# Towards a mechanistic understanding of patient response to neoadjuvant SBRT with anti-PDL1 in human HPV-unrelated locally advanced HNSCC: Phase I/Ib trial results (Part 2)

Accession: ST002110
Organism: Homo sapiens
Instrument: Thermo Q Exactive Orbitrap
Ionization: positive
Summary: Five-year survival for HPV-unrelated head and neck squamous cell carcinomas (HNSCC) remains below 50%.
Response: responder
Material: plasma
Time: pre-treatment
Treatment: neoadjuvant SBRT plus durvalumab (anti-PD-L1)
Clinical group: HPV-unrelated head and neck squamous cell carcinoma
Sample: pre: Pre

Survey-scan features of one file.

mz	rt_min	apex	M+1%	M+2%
99.092	4.88	2.4e4	-	-
250.941	4.88	2.3e4	-	-
136.925	4.88	2.3e4	-	-
304.891	4.88	2.2e4	-	-
217.959	4.88	2.2e4	-	-
116.082	4.88	2.0e4	-	-
614.776	4.89	2.3e4	-	-
142.961	4.89	3.0e4	-	-
182.948	4.89	2.6e4	-	-
118.527	4.89	2.5e4	-	-
175.024	4.89	2.0e4	-	-
333.913	4.90	2.8e4	-	-
129.018	4.91	2.0e4	-	-
114.073	4.91	2.6e4	-	-
201.991	4.91	2.3e4	-	-
145.960	4.91	2.0e4	-	-
129.054	4.92	2.7e4	-	-
198.017	4.92	2.7e4	-	-
125.964	4.93	4.8e4	-	-
209.028	4.93	2.0e4	-	-
125.530	4.94	2.7e4	-	-
533.938	4.95	2.3e4	-	-
91.028	4.95	2.0e4	-	-
234.956	4.95	2.1e4	-	-
118.028	4.95	2.1e4	-	-
126.091	4.96	2.5e4	-	-
